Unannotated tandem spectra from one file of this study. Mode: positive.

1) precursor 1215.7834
# m/z|rel. int. %
903.7442|100
877.7285|50
863.6257|10
858.2171|7
839.7110|9
801.5862|5
731.5496|12
671.5242|7
647.1720|11
158.9652|11
157.0844|8
85.1021|5
71.0862|10
59.0608|9

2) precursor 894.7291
# m/z|rel. int. %
232.8985|8
219.0844|2
218.9217|7
216.9246|29
206.8954|2
177.0262|2
150.0148|4
134.0202|1
120.0045|2
112.8963|6
98.9198|9
96.9225|32
82.9457|20
80.9486|100

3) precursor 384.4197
# m/z|rel. int. %
371.1649|11
185.0778|4
184.0742|100
172.1168|3
158.9652|6
157.0844|4
116.0534|3
107.9675|3
103.1317|3
102.1284|73
90.9772|6
74.0971|3
59.0608|5
57.0707|10

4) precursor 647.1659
# m/z|rel. int. %
647.1720|100
641.5123|4
623.4867|5
605.5407|2
589.4826|1
535.3750|1
368.3893|4
355.0721|47
283.2636|5
157.0844|70
117.0919|3
83.0865|15
83.0614|40
73.0477|16

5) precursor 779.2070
# m/z|rel. int. %
771.6049|9
749.5156|11
741.5594|14
731.5496|100
729.5303|16
723.4894|22
721.4799|9
713.4531|12
701.5496|42
649.1712|17
625.3990|21
146.9825|21
107.9675|50
86.0973|23

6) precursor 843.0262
# m/z|rel. int. %
839.7110|5
803.5989|3
801.5862|3
780.5524|3
731.5496|6
701.5496|4
647.1720|6
537.3932|2
185.0778|4
184.0742|100
172.1168|3
116.0534|3
103.1317|3
83.0614|3

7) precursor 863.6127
# m/z|rel. int. %
839.7110|7
803.5989|2
801.5862|3
701.5496|6
541.1265|1
371.1649|16
158.9652|8
157.0844|6
103.1317|4
102.1284|100
74.0971|5
59.0608|5

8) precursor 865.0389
# m/z|rel. int. %
839.7110|84
809.5902|34
801.5862|40
783.5741|44
731.5496|100
671.5242|62
647.1720|95
633.1568|32
385.1809|35
355.0721|45
158.9652|92
157.0844|67
85.1021|64
59.0608|80

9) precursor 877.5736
# m/z|rel. int. %
867.7151|14
853.7246|13
839.7110|37
808.5847|48
701.5496|32
685.4402|84
669.4295|15
542.3409|18
534.3746|12
371.1649|100
157.0844|38
107.9675|28
83.0614|30
74.0971|29

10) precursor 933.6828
# m/z|rel. int. %
933.6694|3
903.7442|76
893.7307|3
877.7285|38
871.5793|13
867.7151|3
863.6257|7
839.7110|7
701.5496|6
371.1649|16
157.0844|6
103.1317|4
102.1284|100
74.0971|5

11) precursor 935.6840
# m/z|rel. int. %
933.6694|4
903.7442|100
893.7307|5
877.7285|50
867.7151|4
863.6257|9
839.7110|9
801.5862|5
731.5496|7
701.5496|7
647.1720|11
107.9675|6
74.0971|6
59.0608|7

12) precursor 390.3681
# m/z|rel. int. %
386.1842|2
385.1808|23
371.1021|1
309.2816|2
281.0526|7
85.1021|28
71.0863|58
59.0608|50
57.0707|100

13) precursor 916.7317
# m/z|rel. int. %
232.8985|3
219.0841|1
218.9218|3
216.9246|13
174.9395|2
158.9652|28
150.0149|1
122.9253|2
106.9513|11
96.9226|8
90.9770|100

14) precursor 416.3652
# m/z|rel. int. %
368.3905|5
364.2635|2
355.0723|70
339.2892|3
283.2639|9
261.1105|1
226.9537|5
157.0844|100
151.0757|1
107.9674|78
83.0614|58
74.0970|80
73.0475|19

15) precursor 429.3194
# m/z|rel. int. %
371.1647|11
357.1492|2
185.0776|3
184.0740|100
172.1168|3
157.0844|4
146.9829|1
116.0535|3
103.1317|3
102.1284|73
86.0974|1
83.0614|3

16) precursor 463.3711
# m/z|rel. int. %
445.3174|4
371.1647|12
185.0776|3
184.0740|100
158.9652|6
157.0844|4
107.9674|3
102.1284|73
90.9772|6
85.1021|4
74.0970|3
71.0863|6
59.0608|5
57.0707|10

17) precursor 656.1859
# m/z|rel. int. %
647.1730|6
615.1477|1
586.3666|1
537.3918|2
355.0723|2
185.0777|3
184.0742|100
146.9834|1
89.0606|1
86.0973|1

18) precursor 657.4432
# m/z|rel. int. %
647.1727|6
621.4230|6
577.3969|6
533.3705|6
489.3438|5
371.1647|12
184.0740|100
158.9652|6
102.1284|73
90.9772|6
85.1021|4
71.0863|6
59.0608|5
57.0707|10

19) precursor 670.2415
# m/z|rel. int. %
647.1727|8
625.3980|2
621.4230|6
401.2908|4
371.1647|16
357.1492|3
355.0723|4
158.9652|8
157.0844|6
103.1317|4
102.1284|100
90.9772|8
83.0614|3
74.0970|5

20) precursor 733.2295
# m/z|rel. int. %
731.5480|8
709.4754|8
685.4407|10
665.4489|7
621.4229|7
577.3972|6
533.3706|7
371.1649|12
184.0742|100
158.9652|6
102.1284|75
90.9773|6
71.0863|6
57.0707|10

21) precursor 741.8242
# m/z|rel. int. %
709.4755|7
685.4409|10
665.4492|7
647.1727|5
621.4230|6
577.3969|6
533.3705|6
489.3438|5
371.1647|11
184.0740|100
158.9652|6
102.1284|73
90.9772|6
57.0707|10

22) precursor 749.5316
# m/z|rel. int. %
745.5862|12
715.5482|12
687.5150|36
671.5239|68
647.1730|90
385.1807|37
355.0723|50
281.0530|12
158.9652|97
90.9773|98
85.1020|46
71.0863|100
64.9783|14
59.0608|83

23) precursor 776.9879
# m/z|rel. int. %
753.5026|6
731.5500|8
709.4755|7
685.4409|10
665.4492|7
621.4230|6
577.3969|6
533.3705|6
371.1647|11
184.0740|100
158.9652|6
102.1284|73
90.9772|6
57.0707|10

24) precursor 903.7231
# m/z|rel. int. %
232.8985|8
218.9217|7
216.9246|29
206.8954|2
177.0262|2
150.0148|4
134.0202|1
120.0045|2
114.8935|1
112.8963|6
98.9198|9
96.9225|32
82.9457|20
80.9486|100

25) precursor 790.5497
# m/z|rel. int. %
782.5690|100
771.6050|7
768.5892|4
749.5175|6
735.5219|4
731.5500|68
729.5313|10
723.4901|16
701.5484|24
689.1717|4
648.1739|23
146.9829|12
107.9674|30
83.0614|30

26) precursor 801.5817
# m/z|rel. int. %
801.5883|46
781.1961|33
759.5744|22
731.5480|100
671.5239|54
647.1730|73
385.1807|30
355.0723|38
158.9652|78
107.9674|41
90.9773|78
85.1020|37
71.0863|80
59.0608|66

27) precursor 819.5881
# m/z|rel. int. %
819.5962|100
781.1977|22
757.5566|8
749.5175|6
715.5482|3
687.5157|18
649.1704|12
541.1255|4
355.0723|23
281.0526|6
107.9674|28
85.1021|24
71.0863|50
57.0339|86

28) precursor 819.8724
# m/z|rel. int. %
782.5690|15
753.5023|9
709.4754|9
685.4407|14
647.1730|8
621.4229|9
577.3972|8
533.3706|9
371.1649|16
158.9652|8
102.1284|100
90.9773|8
71.0863|9
57.0707|14

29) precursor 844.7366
# m/z|rel. int. %
839.7119|5
780.5521|3
731.5500|8
701.5484|4
647.1727|6
621.4230|5
577.3969|5
371.1647|12
185.0776|3
184.0740|100
157.0844|4
116.0535|3
102.1284|73
83.0614|3

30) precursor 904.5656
# m/z|rel. int. %
877.7289|39
871.5787|12
819.5971|15
808.5854|8
782.5690|11
685.4407|13
665.4489|7
533.3706|7
489.3438|7
371.1649|16
158.9652|8
102.1284|100
90.9773|8
57.0707|14

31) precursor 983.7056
# m/z|rel. int. %
903.7440|100
893.7292|5
877.7289|50
867.7117|4
839.7114|9
819.5971|19
801.5883|7
731.5480|9
701.5477|5
687.5150|4
371.1021|21
107.9674|6
74.0970|6
59.0608|7

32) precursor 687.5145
# m/z|rel. int. %
687.5168|100
368.3894|1
355.0721|27
309.2795|3
281.0526|8
85.1019|29
71.0862|59
57.0707|96

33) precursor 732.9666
# m/z|rel. int. %
709.4756|10
687.5168|15
685.4395|13
665.4492|9
621.4230|9
577.3970|8
533.3705|8
371.1646|15
184.0743|100
158.9653|8
102.1284|98
90.9773|8
59.0610|7
57.0707|14

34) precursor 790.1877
# m/z|rel. int. %
782.5690|97
781.1958|23
757.5609|47
749.5164|7
745.5878|7
723.4927|10
715.5477|7
713.5239|9
687.5168|100
671.5237|41
541.1277|5
85.1019|29
74.0971|32
71.0862|59

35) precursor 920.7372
# m/z|rel. int. %
232.8985|8
219.0844|2
218.9217|7
216.9246|29
206.8954|2
177.0262|2
150.0148|4
120.0045|2
114.8935|1
112.8963|6
98.9198|9
96.9225|32
82.9457|20
80.9486|100

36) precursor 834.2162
# m/z|rel. int. %
819.5966|90
808.5854|33
782.5690|97
757.5609|47
687.5168|100
685.4395|64
671.5237|42
158.9653|55
107.9675|29
90.9773|55
85.1019|29
74.0971|32
71.0862|59
59.0610|50

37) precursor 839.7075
# m/z|rel. int. %
782.5690|15
753.5027|8
709.4756|9
685.4395|13
665.4492|9
621.4230|8
577.3970|8
533.3705|8
371.1646|15
184.0743|100
158.9653|8
102.1284|98
90.9773|8
57.0707|14

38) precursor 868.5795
# m/z|rel. int. %
839.7112|48
808.5854|34
782.5690|100
731.5497|19
701.5493|27
671.5237|43
542.3403|18
385.1807|22
158.9653|57
107.9675|30
90.9773|57
83.0615|30
74.0971|33
59.0610|52

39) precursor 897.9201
# m/z|rel. int. %
889.6385|6
879.7398|9
877.7281|18
871.5778|12
819.5966|13
757.5609|10
687.5168|15
685.4395|9
355.0721|4
107.9675|4
102.1284|100
83.0615|4
74.0971|5
57.0707|14

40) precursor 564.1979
# m/z|rel. int. %
541.1275|6
537.3895|2
355.0718|4
281.0525|1
184.0743|100
172.1168|3
116.0536|4
107.9675|4
89.0605|2
85.1020|5
73.0478|1
71.0862|10
57.0707|14

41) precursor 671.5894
# m/z|rel. int. %
665.4488|9
621.4231|9
577.3966|9
533.3700|8
489.3438|7
371.1646|16
184.0743|100
158.9654|8
102.1284|100
90.9774|8
85.1020|7
71.0862|10
59.0608|7
57.0707|14

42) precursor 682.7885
# m/z|rel. int. %
671.5240|47
577.3968|60
541.1271|32
533.3701|46
489.3437|41
445.3172|34
158.9653|58
107.9676|30
90.9774|57
85.1020|32
74.0970|33
71.0862|66
59.0608|52
57.0707|100

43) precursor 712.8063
# m/z|rel. int. %
687.5135|28
671.5240|46
647.1738|45
385.1806|23
355.0721|26
158.9653|58
157.0845|40
130.1600|20
107.9676|30
90.9774|57
85.1020|32
74.0970|33
71.0862|66
57.0707|100

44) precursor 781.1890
# m/z|rel. int. %
781.1970|39
757.5608|23
749.5176|11
735.5275|5
713.5335|100
705.5215|6
687.5135|41
647.1738|66
541.1271|48
355.0721|38
281.0526|13
107.9676|46
85.1020|48
71.0862|99

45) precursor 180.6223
# m/z|rel. int. %
129.1032|28
112.0902|10
102.1284|19
84.0450|28
70.0659|100
58.0663|1
57.0710|32

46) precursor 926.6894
# m/z|rel. int. %
242.9270|5
232.8985|6
226.9533|30
219.0844|1
218.9217|5
216.9246|22
174.9395|2
158.9653|22
150.0148|3
122.9254|2
120.0045|2
106.9514|11
90.9771|100

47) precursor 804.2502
# m/z|rel. int. %
782.5692|15
709.4756|9
685.4400|13
621.4231|8
577.3966|9
533.3700|9
489.3438|7
371.1646|16
158.9654|8
102.1284|100
90.9774|8
71.0862|10
59.0608|7
57.0707|15

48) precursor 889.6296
# m/z|rel. int. %
889.6419|10
855.2152|100
853.7251|1
845.6152|1
841.7251|1
819.5980|10
714.4594|3
688.5195|1
671.5240|8
643.4922|3
541.1271|5
385.1806|4
107.9676|5

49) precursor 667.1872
# m/z|rel. int. %
665.4488|10
621.4233|9
577.3968|9
533.3705|9
489.3437|7
371.1647|16
184.0743|100
158.9655|9
102.1284|99
90.9773|9
85.1021|7
71.0863|11
59.0610|8
57.0707|15

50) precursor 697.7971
# m/z|rel. int. %
687.5161|26
671.5248|70
643.4919|49
636.1569|4
633.1577|47
625.3981|16
615.4634|6
599.4980|10
541.1281|59
371.1027|5
85.1021|51
71.0863|100
64.9784|5
59.0610|72

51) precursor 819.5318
# m/z|rel. int. %
782.5692|16
753.5019|9
713.5319|18
709.4758|10
685.4387|14
665.4488|10
621.4233|9
577.3968|9
371.1647|16
184.0743|100
102.1284|99
90.9773|9
71.0863|11
57.0707|15

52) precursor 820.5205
# m/z|rel. int. %
782.5692|16
753.5019|9
713.5319|18
709.4758|10
685.4387|14
665.4488|10
621.4233|9
577.3968|9
371.1647|16
184.0743|100
102.1284|99
90.9773|9
71.0863|11
57.0707|15

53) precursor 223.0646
# m/z|rel. int. %
172.1168|60
157.0846|100
147.0674|5
133.0868|4
130.1598|52
117.0922|3
100.1131|7
83.0864|19
83.0616|58
81.0704|3
81.0321|3
74.0972|79
73.0476|22
69.0705|9

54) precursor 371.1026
# m/z|rel. int. %
355.0725|4
184.0743|100
158.9655|9
157.0846|6
116.0536|4
107.9677|4
103.1317|4
102.1284|95
90.9774|8
85.1022|8
74.0972|5
71.0863|11
59.0610|8
57.0707|15

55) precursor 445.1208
# m/z|rel. int. %
401.2907|4
371.1647|16
355.0725|4
184.0743|100
172.1168|3
158.9655|9
157.0846|6
116.0536|4
107.9677|4
103.1317|4
102.1284|95
90.9774|8
74.0972|5
57.0707|15

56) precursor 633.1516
# m/z|rel. int. %
633.1583|8
621.4231|8
577.3970|9
533.3710|8
489.3434|7
445.3172|6
371.1647|16
184.0743|100
158.9655|9
157.0846|6
102.1284|95
90.9774|8
74.0972|5
57.0707|15

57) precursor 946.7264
# m/z|rel. int. %
232.8985|8
218.9217|7
216.9246|29
206.8954|2
177.0262|2
150.0148|4
134.0202|1
120.0045|2
114.8935|1
112.8963|6
98.9198|9
96.9225|32
82.9457|20
80.9486|100

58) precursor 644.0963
# m/z|rel. int. %
615.4619|6
608.3818|7
599.4968|7
541.1285|58
533.3710|58
221.0866|4
146.9827|15
89.0606|14
85.1022|68
71.0863|100
64.9782|5
59.0610|71

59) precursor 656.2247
# m/z|rel. int. %
647.1733|5
633.1583|8
621.4231|8
577.3970|9
489.3434|7
445.3172|6
371.1647|16
184.0743|100
158.9655|9
157.0846|6
102.1284|95
90.9774|8
74.0972|5
57.0707|15

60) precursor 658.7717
# m/z|rel. int. %
647.1733|27
625.3995|13
599.4968|6
581.3710|8
371.1647|100
158.9655|53
146.9827|10
107.9677|27
86.0973|11
59.0610|49

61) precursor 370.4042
# m/z|rel. int. %
157.0846|6
146.9829|2
103.1318|4
102.1284|100
85.1019|7
74.0972|5
71.0863|13
58.0669|1
57.0707|16

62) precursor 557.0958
# m/z|rel. int. %
541.1278|7
533.3704|7
489.3436|7
401.2907|3
355.0721|4
184.0743|100
158.9653|9
116.0536|4
107.9676|4
103.1318|4
85.1020|6
74.0971|5
71.0863|12
57.0707|15

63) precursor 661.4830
# m/z|rel. int. %
655.4929|2
636.1570|2
593.2751|3
578.3998|13
541.1280|54
356.0720|5
309.2795|2
281.0525|10
147.0663|2
107.9675|28
100.1130|2
85.1019|41
71.0863|81
57.0707|100

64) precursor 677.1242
# m/z|rel. int. %
665.4496|10
621.4232|9
577.3969|9
541.1280|8
533.3704|9
489.3438|7
371.1646|16
184.0743|100
158.9652|9
157.0846|5
102.1284|94
90.9773|8
71.0863|12
57.0707|15

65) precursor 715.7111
# m/z|rel. int. %
713.5341|100
685.4406|52
665.4496|27
633.1579|17
577.3969|35
541.1280|33
401.2903|14
385.1808|14
371.1646|63
158.9652|34
90.9773|32
85.1019|25
71.0863|50
57.0707|61

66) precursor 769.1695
# m/z|rel. int. %
753.5019|6
709.4758|11
685.4406|14
665.4496|10
621.4232|10
577.3969|9
533.3704|9
489.3438|8
445.3168|6
371.1646|17
157.0846|6
102.1284|100
90.9773|9
57.0707|16

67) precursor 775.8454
# m/z|rel. int. %
759.5752|12
723.4921|11
713.5341|100
701.5505|15
671.5240|35
643.4935|55
633.1579|14
541.1280|36
385.1808|15
158.9652|37
107.9675|18
85.1019|28
71.0863|54
59.0609|40

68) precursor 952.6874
# m/z|rel. int. %
242.9270|5
232.8985|6
226.9533|30
218.9217|5
216.9246|22
177.0262|2
174.9395|2
158.9653|22
150.0148|3
122.9254|2
120.0045|2
106.9514|11
96.9225|24
90.9771|100

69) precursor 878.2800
# m/z|rel. int. %
855.2159|100
819.6006|8
781.1960|3
713.5341|20
687.5163|2
643.4935|10
633.1579|3
541.1280|7
355.0719|3
281.0525|1
130.1599|3
85.1019|5
71.0863|10
57.0707|13

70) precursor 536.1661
# m/z|rel. int. %
371.1040|4
355.0719|26
281.0528|10
221.0854|5
172.1166|21
147.0665|2
116.0535|26
107.9676|29
100.1129|2
89.0605|12
85.1019|42
73.0474|6
71.0863|86
57.0707|100

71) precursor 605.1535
# m/z|rel. int. %
577.3969|9
541.1287|9
533.3706|9
489.3437|7
371.1645|16
184.0744|100
158.9653|8
157.0844|6
102.1284|94
90.9773|8
85.1019|6
71.0863|13
59.0608|10
57.0707|15

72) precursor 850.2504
# m/z|rel. int. %
819.5992|33
782.5690|59
781.1965|13
723.4910|8
713.5338|100
687.5161|9
671.5245|32
643.4922|57
541.1287|31
355.0719|10
158.9653|31
85.1019|24
71.0863|48
59.0608|27

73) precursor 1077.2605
# m/z|rel. int. %
1077.2736|6
903.7439|100
893.7277|6
877.7288|53
871.5798|21
839.7122|7
701.5484|8
685.4391|22
371.1648|23
158.9654|13
157.0846|8
107.9674|7
74.0971|7
59.0609|15

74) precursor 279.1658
# m/z|rel. int. %
184.0742|100
158.9654|8
146.9827|2
107.9674|5
89.0604|2
85.1020|9
71.0862|13
64.9782|1
59.0609|10
58.0668|1
57.0707|16

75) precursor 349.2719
# m/z|rel. int. %
329.2443|10
309.2798|2
282.0529|1
281.0528|8
147.0664|2
127.1499|2
107.9674|30
100.1129|2
85.1020|43
71.0862|82
57.0707|100

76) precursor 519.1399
# m/z|rel. int. %
355.0720|4
281.0528|1
185.0777|3
184.0742|100
172.1167|3
116.0538|4
107.9674|5
103.1319|4
89.0604|2
85.1020|7
74.0971|5
71.0862|13
57.0707|16

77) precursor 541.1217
# m/z|rel. int. %
541.1277|100
372.1080|1
368.3913|2
330.2440|1
127.1499|3
107.9674|56

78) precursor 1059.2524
# m/z|rel. int. %
903.7441|100
893.7299|5
877.7281|50
867.7112|4
839.7110|9
808.5854|8
782.5701|22
701.5511|5
542.3403|4
520.3279|4
371.1645|25
357.1492|5
107.9677|6
59.0607|9

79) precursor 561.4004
# m/z|rel. int. %
541.1284|9
533.3705|9
489.3437|7
445.3173|6
371.1646|15
184.0742|100
158.9654|9
157.0845|5
102.1284|94
90.9774|8
85.1020|9
71.0862|13
59.0608|10
57.0707|15

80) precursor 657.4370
# m/z|rel. int. %
621.4230|9
577.3973|9
541.1284|9
533.3705|9
489.3437|7
371.1646|15
184.0742|100
158.9654|9
102.1284|94
90.9774|8
85.1020|9
71.0862|13
59.0608|10
57.0707|15

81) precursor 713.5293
# m/z|rel. int. %
713.5348|100
707.1773|5
643.4925|71
541.1277|29
355.0720|12
329.2443|5
172.1167|11
130.1599|10
116.0538|13
107.9674|16
89.0604|7
85.1020|23
71.0862|44
57.0707|54

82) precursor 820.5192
# m/z|rel. int. %
782.5685|18
713.5346|28
709.4756|10
685.4399|14
671.5245|9
665.4485|10
643.4910|18
533.3705|9
371.1646|15
184.0742|100
102.1284|94
71.0862|13
59.0608|10
57.0707|15

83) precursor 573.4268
# m/z|rel. int. %
541.1277|64
329.2440|14
309.2797|2
281.0525|9
127.1495|2
85.1019|53
71.0863|100

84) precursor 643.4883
# m/z|rel. int. %
643.4931|100
615.4622|5
541.1277|34
329.2440|7
127.1495|1

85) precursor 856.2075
# m/z|rel. int. %
819.5986|19
801.5926|3
713.5324|100
671.5236|37
643.4931|96
615.4622|5
541.1277|32
329.2440|7
107.9674|18

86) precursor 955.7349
# m/z|rel. int. %
911.7313|3
903.7440|72
893.7263|4
877.7289|39
871.5797|15
839.7109|4
701.5494|6
685.4395|16
371.1052|17
157.0845|6
103.1317|4
102.1284|100
74.0971|5
59.0609|11

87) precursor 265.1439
# m/z|rel. int. %
184.0743|100
158.9655|9
157.0845|5
116.0535|4
107.9673|4
103.1317|4
102.1284|94
90.9774|8
85.1021|9
83.0614|4
74.0972|5
71.0863|13
59.0609|11
57.0707|15

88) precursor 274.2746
# m/z|rel. int. %
185.0775|3
184.0743|100
158.9655|9
157.0845|5
130.1597|3
107.9673|4
103.1317|4
102.1284|94
90.9774|8
85.1021|9
74.0972|5
71.0863|13
59.0609|11
57.0707|15

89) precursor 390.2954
# m/z|rel. int. %
371.1036|3
357.0695|2
329.2440|13
281.0520|6
158.9655|56
146.9827|13
130.1597|20
107.9673|28
89.0605|13
85.1021|56
71.0863|87
59.0609|69
58.0670|7
57.0707|100

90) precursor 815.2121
# m/z|rel. int. %
723.4905|9
713.5327|94
707.1770|19
643.4928|100
615.4620|5
541.1277|24
355.0718|15
329.2440|8
158.9655|34
130.1597|12
107.9673|17
85.1021|26
71.0863|53
57.0707|61

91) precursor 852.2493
# m/z|rel. int. %
819.5978|27
723.4905|7
713.5327|94
707.1770|19
643.4928|100
541.1277|24
355.0718|15
329.2440|8
158.9655|34
130.1597|12
107.9673|17
85.1021|26
71.0863|53
57.0707|61
